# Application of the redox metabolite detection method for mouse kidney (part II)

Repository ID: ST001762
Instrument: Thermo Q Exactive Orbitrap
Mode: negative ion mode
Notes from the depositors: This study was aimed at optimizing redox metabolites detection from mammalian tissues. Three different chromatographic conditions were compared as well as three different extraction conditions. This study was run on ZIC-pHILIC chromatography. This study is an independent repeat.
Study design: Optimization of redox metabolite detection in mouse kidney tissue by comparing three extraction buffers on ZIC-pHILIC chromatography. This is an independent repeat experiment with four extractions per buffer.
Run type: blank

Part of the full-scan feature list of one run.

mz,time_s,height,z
394.154,245,5.9e4,-
288.070,245,5.8e4,-
310.130,248,4.3e5,1
288.058,248,4.3e5,-
155.569,248,4.2e5,-
313.144,248,4.0e5,-
115.004,248,3.8e5,-
122.025,248,3.7e5,-
271.097,248,3.4e5,-
154.069,248,3.1e5,-
105.019,248,3.0e5,-
96.985,248,2.5e5,-
112.040,248,2.4e5,-
162.893,248,2.3e5,-
249.611,248,2.3e5,-
121.050,248,2.3e5,-
135.056,248,2.3e5,-
227.092,248,2.2e5,-
234.106,248,2.0e5,-
88.040,248,1.9e5,-
172.579,248,1.8e5,-
270.101,248,1.7e5,-
160.070,248,1.7e5,-
156.895,248,1.5e5,-
154.014,248,1.5e5,-
131.071,248,1.3e5,-
159.894,248,1.3e5,-
142.063,248,1.3e5,-
122.048,248,1.2e5,-
114.020,248,1.1e5,-
139.015,248,1.1e5,-
588.230,248,1.1e5,1
300.076,248,1.1e5,-
128.046,248,1.1e5,-
591.274,248,9.5e4,1
166.015,248,8.7e4,-
130.087,248,8.4e4,-
144.067,248,8.1e4,-
309.122,248,7.8e4,-
239.067,248,7.1e4,-
156.061,248,6.9e4,-
286.129,248,6.6e4,-
243.099,248,6.5e4,-
250.947,248,6.4e4,-
360.135,248,6.2e4,-
423.164,248,6.2e4,-
270.252,248,6.1e4,-
268.236,248,6.1e4,-
244.083,248,5.8e4,-
256.086,249,2.3e5,-
130.931,250,4.4e5,-
137.035,250,4.1e5,-
96.960,250,4.0e5,-
146.046,250,3.8e5,-
366.035,250,3.6e5,-
248.973,250,2.8e5,-
178.054,250,2.8e5,-
98.025,250,2.6e5,-
166.064,250,2.4e5,-
181.062,250,2.3e5,-
132.929,250,2.3e5,-
155.053,250,2.2e5,-
319.140,250,2.0e5,-
122.967,250,2.0e5,-
290.029,250,1.9e5,-
112.999,250,1.5e5,-
317.144,250,1.4e5,-
239.103,250,1.4e5,2
140.564,250,1.4e5,-
356.101,250,1.4e5,-
237.091,250,1.3e5,-
403.160,250,1.3e5,-
168.066,250,1.3e5,-
224.093,250,1.1e5,-
197.579,250,1.1e5,-
514.284,250,1.1e5,-
224.013,250,1.0e5,-
400.184,250,9.7e4,-
253.119,250,9.6e4,-
99.009,250,9.6e4,-
294.135,250,9.5e4,-
103.053,250,9.0e4,-
181.025,250,8.8e4,-
278.140,250,8.3e4,-
230.103,250,7.9e4,-
308.048,250,7.9e4,-
357.094,250,7.8e4,-
422.171,250,7.6e4,-
260.115,250,7.0e4,-
464.196,250,6.9e4,-
236.078,250,6.4e4,-
181.087,250,6.2e4,-
251.104,250,6.0e4,-
228.088,250,5.9e4,-
221.082,250,5.9e4,-
222.021,250,5.8e4,-
453.191,250,5.7e4,-
313.164,250,5.7e4,-
253.080,251,1.3e5,-
386.182,251,1.2e5,-
